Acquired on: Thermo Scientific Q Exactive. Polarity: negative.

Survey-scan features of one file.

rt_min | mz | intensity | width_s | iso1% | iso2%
2.59 | 461.239 | 1.5e6 | 9 | - | -
2.59 | 383.172 | 1.5e6 | 14 | - | -
2.59 | 429.177 | 1.3e6 | 12 | - | -
2.59 | 457.209 | 1.2e6 | 13 | - | -
2.59 | 485.239 | 1.2e6 | 10 | - | -
2.59 | 372.175 | 1.1e6 | 9 | - | -
2.59 | 499.255 | 8.0e5 | 12 | - | -
2.59 | 418.599 | 7.5e5 | 2 | - | -
2.59 | 571.422 | 6.9e5 | 2 | - | -
2.59 | 277.108 | 6.7e5 | 4 | - | -
2.59 | 388.704 | 6.5e5 | 3 | - | -
2.59 | 332.180 | 5.7e5 | 5 | - | -
2.59 | 323.186 | 5.5e5 | 2 | - | -
2.60 | 385.151 | 1.6e6 | 11 | - | -
2.60 | 487.255 | 1.4e6 | 11 | - | -
2.60 | 503.251 | 1.0e6 | 13 | - | -
2.60 | 342.273 | 7.3e5 | 4 | - | -
2.60 | 390.587 | 7.1e5 | 3 | - | -
2.60 | 547.276 | 7.0e5 | 10 | - | -
2.60 | 260.122 | 6.9e5 | 7 | - | -
2.60 | 383.136 | 6.7e5 | 9 | - | -
2.60 | 527.286 | 6.4e5 | 8 | - | -
2.60 | 489.235 | 1.3e6 | 13 | - | -
2.60 | 439.197 | 7.3e5 | 7 | - | -
2.61 | 403.270 | 1.4e6 | 6 | - | -
2.61 | 330.201 | 8.6e5 | 5 | - | -
2.61 | 513.307 | 8.3e5 | 9 | - | -
2.61 | 533.261 | 6.0e5 | 5 | - | -
2.61 | 121.066 | 5.6e5 | 7 | - | -
2.61 | 279.124 | 1.4e6 | 7 | - | -
2.61 | 126.905 | 7.9e5 | 13 | - | -
2.61 | 145.051 | 5.9e5 | 33 | - | -
2.62 | 443.193 | 1.4e6 | 12 | - | -
2.62 | 163.077 | 1.3e6 | 7 | - | -
2.62 | 488.246 | 1.2e6 | 5 | - | -
2.62 | 311.187 | 1.2e6 | 14 | - | -
2.62 | 323.151 | 1.1e6 | 13 | - | -
2.62 | 489.270 | 1.1e6 | 8 | - | -
2.62 | 517.266 | 1.1e6 | 10 | - | -
2.62 | 113.024 | 8.1e5 | 6 | - | -
2.62 | 515.250 | 8.1e5 | 13 | - | -
2.62 | 125.097 | 8.0e5 | 8 | - | -
2.62 | 449.203 | 7.4e5 | 7 | - | -
2.62 | 483.224 | 7.4e5 | 9 | - | -
2.62 | 432.233 | 7.2e5 | 7 | - | -
2.62 | 137.097 | 7.0e5 | 7 | - | -
2.62 | 404.237 | 6.4e5 | 3 | - | -
2.62 | 193.087 | 5.9e5 | 6 | - | -
2.62 | 499.219 | 5.9e5 | 9 | - | -
2.62 | 267.160 | 5.6e5 | 4 | - | -
2.62 | 101.061 | 5.1e5 | 1 | - | -
2.63 | 371.135 | 1.6e6 | 8 | - | -
2.63 | 417.177 | 1.6e6 | 11 | - | -
2.63 | 258.106 | 1.2e6 | 10 | - | -
2.63 | 529.265 | 9.2e5 | 12 | - | -
2.63 | 346.160 | 8.3e5 | 8 | - | -
2.63 | 295.155 | 8.3e5 | 12 | - | -
2.63 | 445.281 | 7.4e5 | 11 | - | -
2.63 | 265.108 | 7.4e5 | 4 | - | -
2.63 | 402.222 | 6.8e5 | 9 | - | -
2.63 | 419.266 | 5.4e5 | 3 | - | -
2.63 | 420.232 | 5.3e5 | 4 | - | -
2.63 | 329.249 | 5.0e5 | 4 | - | -
2.63 | 435.224 | 1.2e6 | 7 | - | -
2.63 | 363.203 | 9.3e5 | 9 | - | -
2.63 | 358.159 | 8.0e5 | 8 | - | -
2.63 | 478.226 | 7.9e5 | 4 | - | -
2.63 | 237.077 | 6.9e5 | 12 | - | -
2.64 | 281.140 | 1.5e6 | 12 | - | -
2.64 | 209.082 | 7.0e5 | 7 | - | -
2.64 | 345.228 | 1.4e6 | 9 | - | -
2.64 | 389.002 | 1.2e6 | 3 | - | -
2.64 | 487.219 | 1.1e6 | 13 | - | -
2.64 | 373.224 | 1.1e6 | 15 | - | -
2.64 | 358.196 | 1.0e6 | 9 | - | -
2.64 | 149.061 | 9.8e5 | 6 | - | -
2.64 | 501.235 | 9.0e5 | 12 | - | -
2.64 | 197.118 | 8.9e5 | 10 | - | -
2.64 | 417.602 | 8.6e5 | 2 | - | -
2.64 | 528.265 | 6.9e5 | 4 | - | -
2.64 | 373.046 | 6.5e5 | 4 | - | -
2.64 | 533.298 | 5.6e5 | 1 | - | -
2.64 | 165.092 | 5.5e5 | 3 | - | -
2.64 | 298.138 | 5.5e5 | 7 | - | -
2.64 | 493.266 | 5.4e5 | 4 | - | -
2.65 | 281.103 | 1.6e6 | 9 | - | -
2.65 | 419.193 | 1.3e6 | 7 | - | -
2.65 | 491.251 | 1.3e6 | 6 | - | -
2.65 | 201.113 | 1.3e6 | 10 | - | -
2.65 | 115.040 | 1.3e6 | 13 | - | -
2.65 | 135.045 | 1.0e6 | 6 | - | -
2.65 | 235.098 | 6.8e5 | 4 | - | -
2.65 | 447.188 | 6.5e5 | 5 | - | -
2.65 | 304.149 | 4.8e5 | 6 | - | -
2.65 | 125.061 | 1.5e6 | 9 | - | -
2.65 | 215.165 | 1.4e6 | 5 | - | -
2.65 | 473.275 | 1.2e6 | 11 | - | -
2.65 | 151.076 | 1.2e6 | 8 | - | -
2.65 | 331.213 | 1.1e6 | 8 | - | -
2.65 | 233.103 | 1.0e6 | 9 | - | -
2.65 | 361.224 | 8.6e5 | 7 | - | -
2.65 | 347.135 | 7.8e5 | 11 | - | -
2.65 | 131.071 | 7.5e5 | 5 | - | -
2.65 | 223.098 | 6.5e5 | 8 | - | -
2.65 | 181.087 | 6.5e5 | 7 | - | -
2.65 | 287.223 | 6.0e5 | 5 | - | -
2.65 | 270.929 | 5.8e5 | 2 | - | -
2.66 | 363.167 | 1.5e6 | 11 | - | -
2.66 | 111.045 | 1.4e6 | 8 | - | -
2.66 | 167.071 | 1.1e6 | 11 | - | -
2.66 | 417.251 | 8.2e5 | 4 | - | -
2.66 | 271.626 | 7.7e5 | 5 | - | -
2.66 | 681.379 | 4.6e5 | 3 | - | -
2.66 | 311.150 | 1.5e6 | 18 | - | -
2.66 | 123.082 | 7.0e5 | 6 | - | -
2.66 | 109.066 | 6.7e5 | 8 | - | -
2.66 | 237.114 | 5.6e5 | 4 | - | -
2.67 | 153.056 | 1.1e6 | 10 | - | -
2.67 | 173.082 | 7.7e5 | 6 | - | -
2.67 | 194.906 | 7.5e5 | 2 | - | -
2.67 | 461.276 | 7.4e5 | 9 | - | -
2.67 | 383.280 | 6.5e5 | 6 | - | -
2.67 | 268.931 | 5.9e5 | 2 | - | -
2.67 | 145.014 | 5.1e5 | 2 | - | -
2.67 | 349.151 | 1.4e6 | 3 | - | -
2.67 | 479.375 | 1.3e6 | 4 | - | -
2.67 | 391.162 | 1.1e6 | 6 | - | -
2.67 | 477.271 | 9.1e5 | 8 | - | -
2.67 | 388.171 | 8.2e5 | 6 | - | -
2.67 | 333.193 | 7.7e5 | 6 | - | -
2.67 | 346.196 | 7.1e5 | 6 | - | -
2.67 | 328.149 | 6.5e5 | 6 | - | -
2.67 | 290.133 | 5.6e5 | 4 | - | -
2.67 | 135.082 | 5.1e5 | 3 | - | -
2.67 | 348.175 | 3.8e5 | 2 | - | -
2.68 | 491.359 | 1.4e6 | 4 | - | -
2.68 | 377.183 | 1.4e6 | 5 | - | -
2.68 | 195.066 | 1.2e6 | 5 | - | -
2.68 | 183.103 | 8.9e5 | 10 | - | -
2.68 | 389.147 | 8.5e5 | 6 | - | -
2.68 | 209.118 | 8.3e5 | 6 | - | -
2.68 | 378.141 | 7.0e5 | 2 | - | -
2.68 | 158.061 | 7.0e5 | 4 | - | -
2.68 | 405.287 | 6.3e5 | 3 | - | -
2.68 | 97.030 | 6.1e5 | 5 | - | -
2.68 | 391.198 | 6.0e5 | 5 | - | -
2.68 | 95.050 | 5.9e5 | 7 | - | -
2.68 | 300.117 | 4.5e5 | 2 | - | -
2.68 | 333.207 | 4.4e5 | 2 | - | -
2.68 | 461.250 | 1.3e6 | 4 | 65 | -
2.68 | 73.029 | 1.0e6 | 9 | - | -
2.68 | 141.092 | 9.1e5 | 5 | - | -
2.68 | 242.112 | 6.8e5 | 8 | - | -
2.68 | 401.146 | 6.2e5 | 9 | - | -
2.68 | 923.506 | 5.8e5 | 3 | - | -
2.68 | 217.108 | 5.4e5 | 12 | - | -
2.68 | 143.035 | 4.6e5 | 8 | - | -
2.68 | 505.266 | 4.5e5 | 2 | - | -
2.68 | 274.138 | 4.4e5 | 3 | - | -
2.69 | 199.061 | 1.4e6 | 10 | - | -
2.69 | 195.103 | 1.3e6 | 9 | - | -
2.69 | 885.550 | 1.2e6 | 4 | 58 | -
2.69 | 187.061 | 1.2e6 | 12 | - | -
2.69 | 137.061 | 1.1e6 | 9 | - | -
2.69 | 223.029 | 9.5e5 | 4 | - | -
2.69 | 857.519 | 8.4e5 | 3 | 49 | -
2.69 | 151.040 | 7.6e5 | 5 | - | -
2.69 | 302.169 | 5.5e5 | 4 | - | -
2.69 | 402.186 | 4.2e5 | 2 | - | -
2.69 | 347.208 | 1.5e6 | 7 | - | -
2.69 | 171.066 | 1.4e6 | 7 | - | -
2.69 | 245.140 | 9.5e5 | 9 | - | -
2.69 | 139.040 | 9.3e5 | 9 | - | -
2.69 | 203.093 | 9.2e5 | 7 | - | -
2.69 | 307.140 | 8.8e5 | 2 | - | -
2.69 | 141.056 | 8.5e5 | 10 | - | -
2.69 | 433.245 | 8.1e5 | 5 | - | -
2.69 | 299.027 | 6.6e5 | 3 | - | -
2.69 | 305.125 | 5.9e5 | 4 | - | -
2.69 | 291.145 | 5.3e5 | 3 | - | -
2.69 | 459.188 | 5.2e5 | 2 | - | -
2.70 | 217.072 | 1.6e6 | 4 | - | -
2.70 | 136.892 | 1.4e6 | 2 | - | -
2.70 | 115.077 | 1.1e6 | 6 | - | -
2.70 | 247.119 | 9.2e5 | 5 | - | -
2.70 | 319.177 | 6.5e5 | 5 | - | -
2.70 | 146.025 | 5.8e5 | 3 | - | -
2.70 | 377.101 | 5.1e5 | 4 | - | -
2.71 | 261.135 | 1.1e6 | 7 | - | -
2.71 | 333.112 | 8.4e5 | 3 | - | -
2.71 | 275.150 | 7.1e5 | 6 | - | -
2.71 | 291.101 | 1.4e6 | 3 | - | -
2.71 | 289.085 | 1.2e6 | 3 | - | -
2.71 | 347.126 | 9.6e5 | 3 | - | -
2.71 | 397.163 | 9.2e5 | 3 | - | -
2.71 | 435.179 | 7.6e5 | 3 | - | -
2.71 | 317.197 | 7.6e5 | 9 | - | -
2.71 | 375.121 | 7.2e5 | 3 | - | -
2.71 | 325.106 | 6.7e5 | 3 | - | -
2.71 | 580.363 | 6.7e5 | 3 | - | -
